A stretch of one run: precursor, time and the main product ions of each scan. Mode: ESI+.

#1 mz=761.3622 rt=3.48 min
70.0647 (24), 229.1571 (38), 244.1285 (41), 247.1764 (48), 441.1916 (47), 489.1917 (35), 707.3275 (32), 759.3845 (95), 761.3610 (999)

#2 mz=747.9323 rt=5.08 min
70.0648 (83), 120.0806 (49), 127.0860 (46), 155.0813 (166), 183.1490 (58), 211.1438 (88), 215.1388 (41), 217.1340 (30), 229.1543 (999), 230.1135 (31), 230.1576 (115), 244.1651 (39), 245.1279 (32), 274.1551 (28), 302.1497 (90), 308.1961 (52), 344.1819 (26), 376.2234 (64), 530.2963 (837), 531.2996 (259), 532.3028 (43), 659.3392 (29)

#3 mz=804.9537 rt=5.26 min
70.0649 (32), 120.0812 (24), 127.0875 (46), 155.0820 (142), 228.1349 (25), 229.1553 (999), 230.1585 (118), 274.1563 (26), 284.1401 (24), 302.1504 (91), 308.1976 (50), 376.2244 (68), 399.2047 (32), 409.2450 (21), 530.2982 (865), 531.3014 (273), 532.3041 (57), 638.3505 (41)

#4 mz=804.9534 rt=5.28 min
70.0649 (33), 120.0806 (32), 127.0871 (40), 155.0818 (151), 200.1395 (21), 229.1550 (999), 230.1583 (132), 274.1559 (32), 302.1508 (96), 308.1980 (47), 376.2233 (75), 399.2052 (33), 409.2471 (27), 530.2982 (875), 531.3019 (257), 532.3065 (45), 552.2812 (23), 638.3527 (31)

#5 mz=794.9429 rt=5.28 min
70.0650 (29), 120.0809 (24), 127.0870 (34), 155.0822 (130), 229.1554 (999), 230.1590 (127), 274.1565 (23), 302.1511 (95), 376.2243 (62), 399.2035 (27), 530.2985 (620), 531.3021 (185), 532.3050 (38)

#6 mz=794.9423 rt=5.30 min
70.0650 (30), 120.0812 (28), 127.0872 (31), 155.0820 (125), 229.1554 (999), 230.1581 (119), 274.1557 (26), 302.1510 (95), 376.2251 (67), 399.2042 (25), 530.2985 (670), 531.3016 (197), 532.3047 (39)

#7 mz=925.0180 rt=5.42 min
155.0819 (71), 229.1555 (707), 230.1589 (86), 274.1565 (22), 302.1514 (78), 376.2247 (65), 399.2043 (27), 530.2986 (999), 531.3014 (293), 532.3048 (64), 682.3929 (62), 753.4154 (63), 754.4191 (27)

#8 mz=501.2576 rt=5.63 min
70.0647 (307), 120.0807 (45), 133.0606 (44), 136.0756 (52), 155.0815 (111), 183.1492 (77), 204.1387 (23), 213.0870 (95), 217.1337 (40), 230.1133 (999), 231.1163 (112), 233.1288 (52), 240.1703 (25), 245.1287 (34), 252.1341 (38), 261.1232 (52), 301.1915 (22), 337.2238 (42), 408.1915 (23), 501.2575 (52)

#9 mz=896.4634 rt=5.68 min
229.1545 (138), 230.1147 (54), 233.1282 (52), 261.1238 (83), 286.1757 (65), 337.2233 (57), 365.2183 (107), 366.2211 (29), 383.2289 (478), 384.2322 (104), 408.1925 (58), 530.2958 (59), 562.2639 (30), 594.3254 (117), 595.3255 (43), 772.4006 (45), 790.4106 (999), 791.4150 (497), 792.4168 (133), 893.4667 (88), 893.5308 (48), 894.4678 (30)

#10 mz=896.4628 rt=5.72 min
120.0803 (23), 229.1546 (141), 230.1131 (48), 233.1284 (40), 245.1291 (26), 261.1230 (71), 286.1771 (60), 337.2226 (52), 365.2182 (91), 383.2287 (469), 384.2308 (119), 408.1916 (53), 530.2958 (57), 562.2673 (31), 594.3247 (124), 595.3269 (47), 772.4018 (40), 790.4108 (999), 791.4141 (489), 792.4180 (133), 893.4650 (38), 893.5298 (42)

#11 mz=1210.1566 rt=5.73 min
594.3247 (46), 852.4822 (23), 1001.5053 (999), 1002.5092 (574), 1003.5128 (186), 1004.5175 (47)

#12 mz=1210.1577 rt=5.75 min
594.3258 (46), 852.4819 (25), 1001.5079 (999), 1002.5114 (590), 1003.5145 (175), 1004.5174 (41)

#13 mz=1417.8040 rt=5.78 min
790.4177 (7), 852.4855 (18), 853.4874 (9), 1001.5103 (15), 1002.5117 (9), 1417.8046 (999)

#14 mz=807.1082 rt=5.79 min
70.0648 (149), 215.1391 (999), 216.1420 (126), 229.1541 (96), 230.1138 (519), 231.1168 (62), 316.1868 (111), 337.2244 (88), 365.2172 (101), 453.2460 (79), 501.2567 (221), 501.7597 (143), 527.2822 (90), 566.3292 (259), 567.3332 (95), 594.3264 (82), 709.4033 (584), 709.9054 (390), 710.4090 (206), 710.9086 (55), 772.3996 (59), 805.3868 (81)

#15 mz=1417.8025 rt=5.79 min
852.4815 (20), 853.4871 (6), 1001.5060 (14), 1002.5111 (7), 1203.6741 (5), 1417.8033 (999)

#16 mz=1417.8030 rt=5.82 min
790.4156 (7), 852.4839 (20), 853.4863 (9), 1001.5093 (11), 1002.5155 (6), 1417.8058 (999)

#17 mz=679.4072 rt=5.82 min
70.0650 (94), 72.0801 (39), 116.0720 (50), 183.1497 (28), 211.1442 (39), 213.1241 (999), 214.1270 (115), 229.1562 (34), 244.1289 (36), 312.1923 (26), 679.4084 (83)

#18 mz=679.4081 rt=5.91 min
70.0648 (89), 72.0806 (33), 116.0705 (47), 183.1487 (21), 211.1432 (27), 213.1230 (999), 214.1267 (115), 229.1542 (20), 312.1912 (21), 679.4054 (72)

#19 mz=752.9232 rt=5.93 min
70.0647 (89), 169.1332 (59), 197.1283 (147), 215.1390 (548), 216.1428 (61), 226.1188 (85), 229.1552 (38), 263.1382 (139), 296.1967 (328), 316.1864 (64), 340.1606 (113), 360.1917 (999), 361.1936 (131), 367.2708 (61), 395.2649 (114), 425.2510 (37), 453.2460 (93), 638.3488 (38), 653.3602 (249), 654.3627 (97), 751.3636 (47), 752.9189 (307)

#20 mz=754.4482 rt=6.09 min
70.0646 (261), 126.0540 (72), 169.1327 (325), 195.1131 (75), 197.1279 (789), 198.1297 (107), 215.1381 (382), 216.1422 (49), 226.1183 (98), 229.1544 (72), 263.1381 (718), 264.1418 (99), 296.1958 (621), 297.1991 (81), 340.1610 (118), 360.1908 (924), 361.1930 (197), 393.2475 (61), 653.3591 (182), 654.3595 (87), 752.9199 (61), 754.4459 (999)

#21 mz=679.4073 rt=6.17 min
70.0649 (66), 72.0806 (23), 116.0708 (49), 211.1436 (24), 213.1235 (999), 214.1269 (106), 312.1932 (24), 679.4091 (65)

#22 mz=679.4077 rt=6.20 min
70.0651 (75), 72.0805 (28), 116.0704 (44), 211.1454 (21), 213.1236 (999), 214.1266 (108), 312.1920 (28), 679.4081 (57)

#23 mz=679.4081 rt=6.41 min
70.0651 (81), 72.0807 (26), 116.0709 (50), 183.1492 (22), 197.1288 (22), 211.1447 (23), 213.1238 (999), 214.1270 (129), 229.1545 (27), 312.1933 (26), 677.3651 (29), 679.4069 (61)

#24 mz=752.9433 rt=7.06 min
70.0651 (100), 72.0805 (34), 86.0967 (31), 126.0552 (28), 183.1497 (33), 211.1443 (52), 215.1389 (130), 229.1552 (78), 263.1400 (317), 264.1428 (59), 326.2091 (92), 360.1923 (999), 361.1955 (243), 362.1969 (31), 459.2615 (31), 749.9044 (27), 750.3593 (38), 750.4426 (86), 750.9471 (55), 751.3592 (30), 751.4387 (48), 752.9421 (199)

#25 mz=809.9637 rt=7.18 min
70.0653 (56), 72.0808 (28), 195.1151 (21), 197.1293 (25), 200.1401 (37), 215.1400 (27), 228.1345 (27), 229.1544 (38), 244.1301 (21), 255.1124 (28), 263.1398 (205), 264.1431 (37), 283.1090 (22), 308.1983 (23), 360.1928 (999), 361.1964 (211), 362.2013 (25), 459.2582 (37), 638.3538 (22), 807.4468 (44), 807.9500 (43), 809.9636 (243)

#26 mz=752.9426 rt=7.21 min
70.0648 (48), 72.0805 (22), 211.1440 (22), 263.1391 (259), 264.1423 (38), 360.1918 (999), 361.1948 (204), 362.1984 (29), 459.2603 (42), 752.9412 (133)

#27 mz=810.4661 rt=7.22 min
70.0650 (33), 72.0801 (26), 195.1124 (23), 197.1285 (25), 200.1392 (36), 228.1343 (26), 229.1553 (24), 263.1390 (202), 264.1428 (35), 308.1980 (23), 360.1919 (999), 361.1953 (219), 362.1964 (27), 459.2609 (42), 810.4620 (217)

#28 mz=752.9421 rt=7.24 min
70.0649 (44), 72.0805 (23), 211.1444 (20), 263.1393 (260), 264.1424 (39), 360.1917 (999), 361.1949 (216), 362.1971 (30), 459.2601 (43), 752.9406 (128)

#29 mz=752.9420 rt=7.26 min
70.0648 (50), 72.0806 (21), 211.1444 (22), 263.1394 (263), 264.1424 (40), 360.1920 (999), 361.1951 (211), 362.1981 (29), 459.2603 (43), 752.9419 (130)

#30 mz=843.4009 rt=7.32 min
70.0646 (37), 116.0710 (17), 183.1502 (24), 215.1385 (20), 229.1559 (39), 244.1288 (42), 263.1391 (18), 360.1929 (30), 428.2137 (18), 603.3146 (23), 771.4148 (55), 772.4185 (25), 843.4008 (999)

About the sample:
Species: Burkholderia
Mass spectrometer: impact
Extract: solid-phase extraction
Strain: Burkholderia ambifaria H14274
Treatment: untreated control
Medium: LB
Dataset: Burkholderia trimethoprim LB
Accession: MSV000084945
